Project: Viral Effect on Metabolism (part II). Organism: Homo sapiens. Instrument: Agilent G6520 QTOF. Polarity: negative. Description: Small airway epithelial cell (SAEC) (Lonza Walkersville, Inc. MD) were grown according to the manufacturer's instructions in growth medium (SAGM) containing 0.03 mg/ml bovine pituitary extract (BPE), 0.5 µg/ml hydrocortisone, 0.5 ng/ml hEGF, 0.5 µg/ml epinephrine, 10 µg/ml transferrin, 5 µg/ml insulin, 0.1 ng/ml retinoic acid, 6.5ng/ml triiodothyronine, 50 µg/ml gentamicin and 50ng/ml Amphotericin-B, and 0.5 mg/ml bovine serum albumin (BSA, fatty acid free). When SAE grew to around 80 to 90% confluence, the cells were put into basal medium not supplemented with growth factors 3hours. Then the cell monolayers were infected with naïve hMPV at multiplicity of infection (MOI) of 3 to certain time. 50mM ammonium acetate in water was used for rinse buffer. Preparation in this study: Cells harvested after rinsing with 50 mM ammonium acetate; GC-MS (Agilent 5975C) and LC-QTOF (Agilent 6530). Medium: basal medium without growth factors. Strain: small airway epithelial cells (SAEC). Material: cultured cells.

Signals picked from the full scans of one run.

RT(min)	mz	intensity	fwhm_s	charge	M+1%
9.73	130.042	1.6e3	65	-	-
9.73	322.081	1.4e3	11	-	-
9.75	218.103	3.6e3	57	-	-
9.75	706.750	1.8e3	56	-	-
9.75	1165.964	1.6e3	84	-	-
9.77	1166.958	4.0e3	91	-	-
9.77	370.978	1.5e3	47	-	-
9.77	535.167	1.4e3	42	-	-
9.77	323.097	1.2e3	11	-	-
9.78	469.927	2.4e3	63	-	-
9.78	677.040	2.2e3	89	-	-
9.78	746.976	1.6e3	67	-	-
9.78	276.049	1.3e3	43	-	-
9.78	154.880	1.3e3	46	-	-
9.80	646.794	3.4e3	65	-	-
9.80	419.084	3.1e3	57	-	-
9.80	734.998	2.7e3	76	1	25
9.80	590.834	2.3e3	58	-	-
9.80	518.183	1.8e3	59	-	-
9.80	322.075	1.8e3	44	-	-
9.80	787.967	1.4e3	76	-	-
9.80	272.794	1.2e3	49	-	-
9.82	957.969	4.1e3	64	-	-
9.82	152.883	3.1e3	63	-	-
9.82	217.081	2.8e3	26	-	-
9.82	937.121	1.5e3	92	-	-
9.82	878.166	1.4e3	92	1	58
9.82	780.029	1.2e3	283	-	-
9.82	695.033	1.2e3	10	-	-
9.83	956.976	2.8e3	59	-	-
9.83	274.051	2.6e3	63	-	-
9.83	415.964	1.4e3	50	-	-
9.85	934.127	3.8e3	91	-	-
9.85	253.027	1.2e3	6	-	-
9.87	368.981	1.9e3	74	-	-
9.87	428.937	1.6e3	55	-	-
9.87	189.046	1.4e3	37	-	-
9.87	949.100	1.4e3	77	-	-
9.88	311.022	3.7e3	20	-	-
9.88	429.042	1.2e3	20	-	-
9.90	311.024	3.6e3	36	-	-
9.90	1050.047	2.3e3	91	-	-
9.90	270.975	1.6e3	47	-	-
9.90	387.051	1.4e3	10	-	-
9.90	414.135	1.2e3	11	-	-
9.90	470.252	1.2e3	72	-	-
9.92	345.087	1.9e3	129	-	-
9.92	251.068	1.5e3	18	-	-
9.92	486.895	1.4e3	68	-	-
9.93	405.070	2.3e3	57	-	-
9.93	631.058	2.0e3	57	-	-
9.93	687.019	1.6e3	57	-	-
9.97	195.810	2.8e3	71	-	-
9.97	573.100	1.4e3	45	-	-
9.97	487.279	1.4e3	40	-	-
9.97	308.084	1.3e3	28	-	-
9.97	112.985	1.2e3	71	-	-
9.98	995.078	2.0e3	88	-	-
9.98	618.085	2.0e3	88	-	-
9.98	689.016	1.7e3	70	-	-
9.98	619.082	1.4e3	59	-	-
10.00	521.154	1.2e3	15	-	-
10.02	221.013	3.1e3	25	-	-
10.02	629.061	2.4e3	48	-	-
10.02	994.080	2.0e3	93	-	-
10.02	313.022	2.0e3	43	-	-
10.02	114.023	1.3e3	72	-	-
10.03	465.021	2.0e3	66	-	-
10.03	889.142	1.5e3	61	-	-
10.03	467.018	1.4e3	29	-	-
10.03	168.966	1.4e3	29	-	-
10.03	253.027	1.4e3	10	-	-
10.05	559.125	3.8e3	92	-	-
10.05	891.141	1.4e3	56	-	-
10.07	831.183	2.1e3	37	1	32
10.07	695.026	1.8e3	26	-	-
10.08	429.044	1.9e3	13	-	-
10.08	458.980	1.6e3	16	-	-
10.08	1196.204	1.3e3	92	1	73
10.08	1091.264	1.3e3	15	-	-
10.10	635.069	3.9e3	11	1	29
10.10	571.100	2.4e3	91	-	-
10.10	253.030	1.3e3	8	-	-
10.10	1138.250	1.2e3	28	1	51
10.12	649.300	3.3e3	106	-	-
10.12	446.073	2.8e3	75	-	-
10.12	639.125	2.0e3	13	-	-
10.12	461.052	1.8e3	8	-	-
10.12	667.143	1.7e3	11	-	-
10.13	609.184	4.2e3	13	1	37
10.13	399.033	3.7e3	16	-	-
10.13	631.166	2.2e3	7	-	-
10.13	706.151	2.1e3	16	-	-
10.13	895.152	2.0e3	8	-	-
10.13	453.095	1.9e3	7	-	-
10.13	481.034	1.8e3	12	-	-
10.13	393.063	1.3e3	11	-	-
10.13	1157.238	1.3e3	5	-	-
10.13	1155.228	1.3e3	6	-	-
10.15	401.025	2.6e3	11	-	-
